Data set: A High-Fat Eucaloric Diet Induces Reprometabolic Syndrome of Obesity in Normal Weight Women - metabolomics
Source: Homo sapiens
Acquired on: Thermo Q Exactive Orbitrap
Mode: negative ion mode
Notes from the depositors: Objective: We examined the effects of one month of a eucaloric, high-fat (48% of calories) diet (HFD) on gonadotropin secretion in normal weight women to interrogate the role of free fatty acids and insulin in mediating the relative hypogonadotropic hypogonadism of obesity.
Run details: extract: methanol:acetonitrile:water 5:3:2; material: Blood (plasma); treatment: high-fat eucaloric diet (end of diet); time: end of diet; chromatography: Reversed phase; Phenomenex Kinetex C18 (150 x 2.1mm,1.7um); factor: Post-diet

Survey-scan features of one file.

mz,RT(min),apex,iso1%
206.944,1.76,4.2e4,-
159.113,1.76,4.2e4,-
146.101,1.76,4.2e4,-
257.925,1.76,4.0e4,-
269.140,1.76,3.6e4,-
156.077,1.76,3.2e4,-
192.077,1.76,3.1e4,-
131.081,1.76,2.2e5,-
171.048,1.76,2.1e5,12
173.957,1.76,1.6e5,-
267.124,1.76,1.1e5,-
261.153,1.76,1.1e5,-
252.100,1.76,9.6e4,-
206.929,1.76,8.9e4,-
505.209,1.76,8.7e4,-
313.120,1.76,8.1e4,-
195.086,1.76,7.1e4,-
305.180,1.76,5.5e4,-
283.155,1.76,4.3e4,-
169.123,1.76,4.0e4,-
216.919,1.76,3.9e4,-
192.082,1.76,3.5e4,-
253.145,1.76,3.3e4,-
259.155,1.76,3.3e4,-
278.902,1.76,3.1e4,-
229.054,1.77,1.7e5,-
237.062,1.77,7.4e4,-
81.044,1.77,6.0e4,-
230.956,1.77,6.0e4,-
113.071,1.77,4.3e4,-
197.118,1.77,3.8e4,-
298.943,1.77,4.3e5,-
464.302,1.77,1.8e5,-
240.946,1.77,1.6e5,-
190.954,1.77,1.0e5,-
240.161,1.77,9.2e4,-
512.270,1.77,9.1e4,38
235.974,1.77,8.8e4,-
255.161,1.77,5.8e4,-
96.968,1.77,5.8e4,-
411.186,1.77,4.6e4,-
177.968,1.77,4.6e4,-
236.971,1.77,3.7e4,-
178.933,1.77,3.6e4,-
244.908,1.78,3.2e5,-
246.905,1.78,3.1e5,-
95.979,1.78,2.2e5,-
241.092,1.78,1.5e5,-
218.950,1.78,1.5e5,-
96.976,1.78,1.4e5,-
283.192,1.78,1.3e5,-
275.169,1.78,1.2e5,-
156.920,1.78,1.1e5,-
266.889,1.78,9.4e4,-
253.057,1.78,9.1e4,-
248.902,1.78,8.7e4,-
257.176,1.78,8.3e4,-
125.071,1.78,8.2e4,-
264.891,1.78,7.8e4,-
163.967,1.78,7.3e4,-
174.107,1.78,6.8e4,-
204.913,1.78,6.4e4,-
183.138,1.78,6.3e4,-
251.096,1.78,5.7e4,-
211.134,1.78,5.7e4,-
152.938,1.78,5.4e4,-
222.872,1.78,5.3e4,-
158.126,1.78,5.3e4,-
98.043,1.78,5.3e4,-
313.079,1.78,5.3e4,-
121.101,1.78,5.1e4,-
371.190,1.78,5.1e4,-
214.939,1.78,4.4e4,-
194.876,1.78,4.0e4,-
168.077,1.78,4.0e4,-
96.983,1.78,3.9e4,-
84.021,1.78,3.8e4,-
204.970,1.78,3.7e4,-
188.939,1.78,3.6e4,-
94.040,1.78,3.4e4,-
92.032,1.78,3.2e4,-
201.078,1.78,3.1e4,-
137.054,1.78,2.7e4,-
176.983,1.79,4.2e5,-
227.041,1.79,3.4e5,-
354.102,1.79,3.0e5,-
199.134,1.79,3.0e5,12
76.969,1.79,3.0e5,-
152.977,1.79,1.9e5,-
167.019,1.79,1.7e5,-
100.984,1.79,1.6e5,-
184.949,1.79,1.5e5,-
194.940,1.79,1.2e5,-
213.025,1.79,1.2e5,-
254.961,1.79,1.1e5,-
156.954,1.79,9.1e4,-
310.839,1.79,8.5e4,-
529.206,1.79,8.3e4,-
232.979,1.79,8.3e4,-
206.898,1.79,7.3e4,-
235.046,1.79,7.2e4,-
333.211,1.79,7.0e4,-
133.040,1.79,6.3e4,-
197.154,1.79,5.1e4,-
178.962,1.79,4.8e4,-
269.176,1.79,4.7e4,-
171.077,1.79,4.6e4,-
200.104,1.79,4.6e4,-
126.055,1.79,4.4e4,-
255.108,1.79,4.3e4,-
123.979,1.79,4.3e4,-
216.089,1.79,3.7e4,-
190.073,1.79,3.4e4,-
174.066,1.79,3.1e4,-
168.972,1.79,3.0e4,-
122.966,1.79,2.9e4,-
213.149,1.79,2.0e5,-
169.159,1.79,1.9e5,-
289.185,1.79,1.0e5,-
148.039,1.79,9.0e4,-
362.971,1.79,8.2e4,-
156.998,1.79,7.2e4,-
244.971,1.79,4.9e4,-
107.037,1.79,4.3e4,-
119.060,1.79,3.8e4,-
142.982,1.79,3.7e4,-
498.291,1.80,1.6e5,-
282.208,1.80,1.2e5,-
269.132,1.80,1.2e5,-
399.222,1.80,1.1e5,-
249.153,1.80,5.8e4,-
198.965,1.80,4.7e4,-
132.044,1.80,4.5e4,-
83.032,1.80,2.8e4,-
395.190,1.80,1.8e5,-
159.084,1.80,1.4e5,-
227.120,1.80,8.3e4,-
347.226,1.80,6.5e4,-
455.248,1.80,6.1e4,-
211.170,1.80,5.7e4,-
219.088,1.80,5.0e4,-
157.068,1.81,3.1e5,19
447.135,1.81,2.3e5,-
229.181,1.81,1.7e5,-
227.165,1.81,1.7e5,-
183.175,1.81,1.5e5,-
161.063,1.81,1.3e5,-
412.967,1.81,1.2e5,-
481.281,1.81,9.8e4,-
303.200,1.81,8.8e4,-
187.119,1.81,7.7e4,-
158.118,1.81,5.8e4,-
232.966,1.81,4.6e4,-
171.138,1.82,4.4e5,10
235.101,1.82,2.3e5,-
241.181,1.82,1.4e5,-
138.909,1.82,1.2e5,-
197.191,1.82,1.1e5,-
127.039,1.82,9.2e4,-
178.902,1.82,6.9e4,-
136.039,1.82,4.7e4,-
225.186,1.82,4.6e4,-
220.966,1.82,4.1e4,-
87.007,1.82,2.8e5,-
87.044,1.82,2.2e5,-
237.116,1.82,2.0e5,-
93.000,1.82,1.5e5,-
221.085,1.82,9.7e4,-
193.090,1.82,6.7e4,-
229.144,1.82,6.0e4,-
301.079,1.82,5.4e4,-
141.985,1.82,5.0e4,-
327.094,1.82,5.0e4,-
219.106,1.82,4.9e4,-
180.077,1.82,4.7e4,-
108.005,1.82,4.6e4,-
256.847,1.82,4.4e4,-
125.060,1.82,3.9e4,-
159.047,1.82,3.4e4,-
101.023,1.83,2.1e5,-
434.992,1.83,1.2e5,-
217.062,1.83,1.2e5,-
241.058,1.83,1.2e5,-
277.034,1.83,1.1e5,-
243.197,1.83,1.1e5,-
100.003,1.83,1.0e5,-
114.935,1.83,7.3e4,-
136.990,1.83,6.4e4,-
116.961,1.83,6.1e4,-
211.207,1.83,5.9e4,-
108.044,1.83,5.2e4,-
132.899,1.83,4.2e4,-
125.054,1.83,4.0e4,-
89.023,1.83,3.5e5,-
128.034,1.83,2.8e5,-
177.095,1.83,2.8e5,-
118.917,1.83,1.5e5,-
380.051,1.83,1.1e5,-
190.050,1.83,1.0e5,-
272.884,1.83,7.9e4,-
